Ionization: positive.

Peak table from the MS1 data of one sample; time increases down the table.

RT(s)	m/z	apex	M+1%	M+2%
1049	507.465	2.6e1	-	-
1049	525.517	2.6e1	-	-
1049	666.702	2.4e1	-	-
1049	629.585	2.2e1	-	-
1049	691.688	1.5e1	-	-
1049	648.639	5.4e1	51	-
1049	624.652	4.4e1	-	-
1049	638.664	4.1e1	-	-
1049	546.499	3.2e1	-	-
1049	586.535	3.2e1	-	-
1049	685.436	3.0e1	-	-
1049	584.607	2.9e1	-	-
1049	486.268	2.4e1	-	-
1049	521.499	2.3e1	-	-
1049	547.495	2.1e1	-	-
1049	495.468	1.6e1	-	-
1050	552.557	6.6e1	-	-
1050	631.594	3.1e1	-	-
1050	558.504	2.7e1	-	-
1050	611.641	2.6e1	-	-
1050	690.541	1.8e1	-	-
1050	675.668	1.8e1	-	-
1050	641.558	1.6e1	-	-
1050	524.521	4.8e1	-	-
1050	550.537	4.8e1	-	-
1050	708.518	3.6e1	-	-
1050	577.555	3.3e1	-	-
1050	413.269	2.5e1	-	-
1050	103.958	2.2e1	-	-
1050	570.608	2.2e1	-	-
1051	634.629	6.4e1	-	-
1051	604.583	6.4e1	59	-
1051	602.553	4.6e1	-	-
1051	628.582	2.7e1	-	-
1051	580.586	6.6e1	-	-
1051	526.542	3.8e1	47	-
1051	642.592	3.4e1	-	-
1051	313.236	2.8e1	-	-
1051	719.536	2.4e1	-	-
1051	573.527	2.3e1	-	-
1051	492.456	1.6e1	-	-
1052	604.593	5.7e1	-	-
1052	658.620	4.5e1	-	-
1052	609.629	3.5e1	-	-
1052	651.666	3.0e1	-	-
1052	523.505	2.8e1	-	-
1052	567.573	2.7e1	-	-
1052	686.669	2.1e1	-	-
1052	663.660	2.0e1	-	-
1052	478.435	1.9e1	-	-
1052	716.695	1.8e1	-	-
1052	569.467	1.8e1	-	-
1052	534.506	3.6e1	-	-
1052	496.487	2.9e1	-	-
1052	645.627	2.7e1	-	-
1052	603.574	2.5e1	-	-
1052	612.542	2.4e1	-	-
1052	513.415	2.2e1	-	-
1052	519.464	2.1e1	-	-
1052	617.579	2.0e1	-	-
1052	470.474	1.5e1	-	-
1053	564.553	6.3e1	-	-
1053	574.535	4.3e1	-	-
1053	534.511	3.3e1	-	-
1053	635.648	3.1e1	-	-
1053	555.571	3.0e1	-	-
1053	553.552	2.9e1	-	-
1053	521.486	2.9e1	-	-
1053	692.701	2.7e1	-	-
1053	960.605	2.6e1	-	-
1053	504.453	1.9e1	-	-
1053	399.310	2.8e1	-	-
1053	273.168	2.2e1	-	-
1053	523.868	1.6e1	-	-
1053	415.302	1.6e1	-	-
1054	620.620	6.4e1	-	-
1054	650.663	5.2e1	-	-
1054	610.627	5.0e1	-	-
1054	652.685	3.6e1	33	-
1054	102.131	3.5e1	-	-
1054	413.281	3.3e1	-	-
1054	217.110	3.3e1	-	-
1054	520.484	3.0e1	-	-
1054	577.399	1.8e1	-	-
1054	718.697	1.7e1	-	-
1054	632.609	5.2e1	-	-
1054	588.561	4.0e1	-	-
1054	663.479	3.5e1	-	-
1054	536.516	3.4e1	-	-
1054	619.603	2.9e1	-	-
1054	498.499	2.2e1	-	-
1055	145.990	3.3e1	-	-
1055	112.090	2.8e1	-	-
1055	685.456	2.7e1	-	-
1055	533.491	2.2e1	-	-
1055	504.464	1.8e1	-	-
1055	675.539	1.8e1	-	-
1055	636.646	5.5e1	-	-
1055	486.267	2.9e1	-	-
1055	678.709	2.7e1	-	-
1055	689.698	1.5e1	-	-
1056	105.957	6.7e1	-	-
1056	265.969	4.9e1	-	-
1056	571.485	2.7e1	-	-
1056	525.521	2.0e1	-	-
1056	190.996	1.9e1	-	-
1056	598.623	1.8e1	-	-
1056	401.292	4.7e1	33	-
1056	445.318	4.2e1	-	-
1056	631.592	2.8e1	-	-
1056	961.604	2.5e1	-	-
1056	707.504	1.9e1	-	-
1056	341.273	1.8e1	-	-
1056	415.226	1.6e1	-	-
1057	226.959	7.1e1	-	-
1057	265.971	5.5e1	-	-
1057	443.336	3.3e1	-	-
1057	129.991	3.2e1	-	-
1057	232.021	2.9e1	-	-
1057	702.703	2.6e1	-	-
1057	589.552	2.2e1	-	-
1057	304.979	2.2e1	-	-
1057	543.460	2.1e1	-	-
1057	704.708	2.1e1	-	-
1057	587.542	2.1e1	-	-
1057	561.534	1.6e1	-	-
1057	565.557	3.5e1	-	-
1057	522.497	2.9e1	-	-
1057	362.936	2.6e1	-	-
1057	708.745	1.5e1	-	-
1058	158.969	5.1e1	-	-
1058	430.918	4.2e1	-	-
1058	609.619	3.7e1	-	-
1058	633.613	3.4e1	-	-
1058	621.617	3.3e1	-	-
1058	579.562	3.2e1	-	-
1058	645.605	2.3e1	-	-
1058	576.551	5.8e1	-	-
1058	568.592	4.3e1	-	-
1058	649.651	3.8e1	-	-
1058	658.631	3.5e1	-	-
1058	690.700	3.0e1	-	-
1058	603.569	2.5e1	-	-
1058	656.608	2.2e1	-	-
1058	542.575	1.7e1	-	-
1058	566.895	1.6e1	-	-
1059	548.521	4.9e1	-	-
1059	610.634	4.7e1	-	-
1059	623.634	3.1e1	-	-
1059	534.500	3.0e1	-	-
1059	661.664	2.3e1	-	-
1059	700.695	2.2e1	-	-
1059	600.565	2.1e1	-	-
1059	653.643	2.0e1	-	-
1059	680.716	2.0e1	-	-
1059	682.620	1.8e1	-	-
1059	638.667	3.9e1	-	-
1059	678.692	3.8e1	-	-
1059	628.573	3.1e1	-	-
1059	705.532	2.6e1	-	-
1059	960.593	2.4e1	-	-
1059	327.256	1.8e1	-	-
1060	634.632	6.8e1	-	-
1060	663.676	2.9e1	-	-
1060	539.539	2.4e1	-	-
1060	371.284	1.9e1	-	-
1060	643.607	1.8e1	-	-
1060	649.458	1.8e1	-	-
1060	590.572	5.7e1	-	-
1060	560.514	2.9e1	-	-
1060	532.489	2.9e1	-	-
1060	675.672	2.3e1	-	-
1061	616.588	5.1e1	-	-
1061	401.297	4.5e1	-	-
1061	357.262	3.1e1	-	-
1061	625.659	2.7e1	-	-
1061	763.526	2.5e1	-	-
1061	703.553	2.0e1	-	-
1061	480.454	1.6e1	-	-
1061	578.568	7.0e1	-	-
1061	648.650	6.4e1	-	-
1061	524.514	5.3e1	-	-
1061	588.550	4.3e1	-	-
1061	635.635	3.7e1	-	-
1061	520.484	3.7e1	-	-
1061	577.551	3.6e1	-	-
1061	605.578	3.3e1	-	-
1061	706.732	2.4e1	-	-
1061	570.594	2.2e1	-	-
1061	473.229	1.7e1	-	-
1062	634.639	5.3e1	-	-
1062	593.592	3.3e1	-	-
1062	677.682	2.5e1	-	-
1062	763.539	2.2e1	-	-
1062	691.704	1.9e1	-	-
1062	746.766	1.6e1	-	-
1062	618.596	6.5e1	-	-
1062	652.677	3.7e1	-	-
1062	581.585	3.6e1	-	-
1062	535.506	3.2e1	-	-
